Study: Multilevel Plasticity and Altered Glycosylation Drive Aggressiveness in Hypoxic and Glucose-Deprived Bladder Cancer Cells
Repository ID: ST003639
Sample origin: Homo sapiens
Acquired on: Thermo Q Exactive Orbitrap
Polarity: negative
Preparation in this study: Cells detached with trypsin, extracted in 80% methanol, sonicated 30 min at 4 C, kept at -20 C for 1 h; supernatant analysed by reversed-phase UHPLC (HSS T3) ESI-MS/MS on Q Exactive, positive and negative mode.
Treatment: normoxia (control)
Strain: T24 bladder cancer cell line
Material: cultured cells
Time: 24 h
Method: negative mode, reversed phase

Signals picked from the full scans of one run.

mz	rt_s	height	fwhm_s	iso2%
136.028	77	3.1e5	4	-
404.016	77	3.1e5	6	-
421.008	77	2.9e5	5	-
150.042	77	2.8e5	4	-
171.896	77	2.4e5	9	-
330.953	77	2.2e5	5	-
742.071	77	2.2e5	5	-
269.942	77	2.0e5	5	-
255.906	77	1.9e5	5	-
391.056	77	1.5e5	5	-
576.913	77	1.5e5	9	-
435.953	77	1.1e5	6	-
82.953	77	1.1e5	22	-
148.980	78	5.5e5	9	-
372.975	78	4.6e5	5	-
268.953	78	4.0e5	5	-
408.952	78	3.9e5	5	-
409.960	78	3.9e5	5	-
358.019	78	3.3e5	5	-
314.981	78	3.0e5	5	-
418.030	78	2.9e5	4	-
253.909	78	2.9e5	5	-
269.089	78	2.9e5	6	-
162.957	78	2.5e5	10	-
208.974	78	2.2e5	6	-
275.890	78	2.0e5	12	-
267.956	78	2.0e5	5	-
224.958	78	1.9e5	6	-
277.985	78	1.8e5	5	-
442.001	78	1.5e5	5	-
280.000	78	1.3e5	5	-
113.024	78	1.1e5	234	-
275.899	78	1.1e5	6	-
233.947	80	6.8e5	19	-
273.902	80	3.6e5	10	-
210.959	80	3.4e5	9	-
218.891	80	3.3e5	6	-
176.925	80	3.1e5	8	-
254.977	80	3.0e5	17	-
144.959	80	2.6e5	10	-
240.921	80	2.6e5	9	-
198.925	80	2.5e5	12	-
243.914	80	2.0e5	8	-
212.902	80	2.0e5	6	-
260.926	80	1.9e5	10	-
162.832	80	1.6e5	28	-
391.977	80	1.3e5	12	-
187.952	80	1.3e5	19	-
177.923	80	1.2e5	9	-
247.032	80	1.2e5	5	-
270.955	80	1.1e5	13	-
172.986	80	1.0e5	8	-
192.976	80	9.6e4	10	-
168.967	80	7.7e4	8	-
208.954	81	5.2e5	10	-
223.918	81	4.5e5	18	-
101.023	81	3.2e5	90	-
149.003	81	2.6e5	12	-
309.008	81	2.5e5	4	-
285.074	81	2.4e5	4	-
205.952	81	2.0e5	13	-
310.016	81	2.0e5	5	-
226.981	81	1.9e5	35	-
160.787	81	1.8e5	9	-
242.102	81	1.4e5	9	-
205.940	81	1.3e5	9	-
235.973	81	1.2e5	25	-
233.958	81	1.1e5	9	-
194.964	81	1.1e5	17	-
193.989	81	1.1e5	8	-
225.944	81	1.0e5	21	-
283.930	81	9.2e4	9	-
223.929	81	7.7e4	8	-
240.877	82	2.6e5	5	-
162.846	82	1.8e5	25	-
160.836	82	1.8e5	13	-
71.013	82	1.3e5	10	-
160.820	82	1.1e5	12	-
162.817	82	1.1e5	7	-
256.938	82	1.0e5	30	-
91.003	84	6.2e5	307	-
117.055	84	1.0e5	31	-
354.063	84	8.9e4	8	-
286.971	84	8.8e4	21	-
206.870	84	8.3e4	13	-
169.874	85	1.3e5	45	-
181.839	85	1.0e5	24	-
188.853	85	7.3e4	20	-
253.828	85	6.9e4	5	-
181.938	85	6.6e4	8	-
257.958	86	5.7e5	6	-
172.830	86	3.6e5	43	-
298.071	86	3.3e5	12	-
292.927	86	2.4e5	5	-
317.961	86	9.6e4	5	-
315.835	86	8.9e4	31	-
142.875	86	8.7e4	34	-
125.883	86	8.5e4	31	-
277.035	86	8.2e4	13	-
256.950	86	6.4e4	9	-
330.070	87	5.4e5	6	-
218.067	87	4.8e5	5	-
305.048	87	3.3e5	5	-
365.052	87	3.2e5	6	-
250.017	87	3.0e5	8	-
218.062	87	3.0e5	6	-
267.987	87	2.9e5	6	-
275.011	87	2.8e5	8	-
282.980	87	2.6e5	6	-
290.930	87	2.3e5	6	-
275.022	87	2.0e5	8	-
73.028	87	1.8e5	6	-
264.068	87	1.8e5	7	-
208.913	87	1.8e5	6	-
327.990	87	1.7e5	8	-
293.009	87	1.7e5	9	-
290.084	87	1.6e5	6	-
319.037	87	1.6e5	10	-
214.049	87	1.6e5	9	-
325.033	87	1.6e5	5	-
320.045	87	1.6e5	13	-
344.006	87	1.4e5	10	-
241.885	87	1.3e5	9	-
254.953	87	1.3e5	5	-
236.073	87	1.2e5	5	-
274.039	87	9.7e4	9	-
260.971	87	9.4e4	5	-
252.014	87	9.1e4	5	-
333.978	87	7.8e4	5	-
204.994	89	6.0e5	9	-
206.915	89	5.8e5	6	-
216.944	89	3.6e5	8	-
200.972	89	2.3e5	8	-
335.062	89	1.9e5	5	-
201.997	89	1.5e5	6	-
99.008	89	1.5e5	12	-
162.833	89	1.4e5	7	-
190.943	89	1.3e5	6	-
236.979	89	1.3e5	6	-
279.858	89	1.1e5	6	-
243.882	89	9.5e4	5	-
143.883	89	9.2e4	30	-
277.862	89	9.1e4	5	-
161.875	90	3.9e5	403	-
104.953	90	1.2e5	30	-
217.866	91	5.9e5	33	-
219.846	91	5.3e5	35	-
462.069	91	3.9e5	9	-
265.852	91	3.6e5	34	-
230.530	91	2.5e5	7	-
174.829	91	1.6e5	38	-
171.871	91	1.5e5	37	-
128.959	91	1.3e5	56	-
124.885	91	1.3e5	45	-
219.863	91	1.1e5	30	-
127.881	91	8.7e4	46	-
145.880	91	7.1e4	24	-
235.927	93	3.2e5	63	-
267.849	93	2.3e5	34	-
161.045	93	1.9e5	8	-
227.895	93	7.8e4	33	-
226.065	93	5.9e4	12	-
206.840	93	4.8e4	9	-
219.078	94	4.8e5	5	-
156.895	94	1.9e5	34	-
299.825	94	8.0e4	25	-
203.844	95	1.7e5	25	-
211.831	95	1.0e5	22	-
144.066	95	9.3e4	5	-
142.868	95	5.8e4	14	-
189.870	97	5.3e5	31	-
229.875	97	4.6e5	37	-
140.953	97	2.1e5	38	-
196.944	97	1.3e5	208	-
216.899	97	1.3e5	34	-
262.922	97	1.1e5	51	-
165.843	97	9.7e4	26	-
191.867	97	8.5e4	28	-
254.854	97	7.6e4	11	-
375.845	97	6.9e4	26	-
226.824	97	6.5e4	9	-
163.846	98	3.1e5	26	-
161.849	98	3.0e5	27	-
152.904	98	1.5e5	37	-
231.872	98	1.4e5	54	-
264.883	98	1.2e5	68	-
281.856	98	1.2e5	58	-
169.907	98	1.2e5	81	-
263.890	98	8.6e4	12	-
302.980	98	7.8e4	5	-
245.971	98	7.4e4	26	-
198.936	98	7.2e4	28	-
216.889	98	6.9e4	25	-
326.905	98	5.4e4	7	-
252.997	99	2.9e5	8	-
456.166	99	2.4e5	5	-
275.881	99	1.6e5	59	-
308.771	99	1.1e5	26	-
153.912	99	7.4e4	22	-
163.872	99	7.3e4	25	-
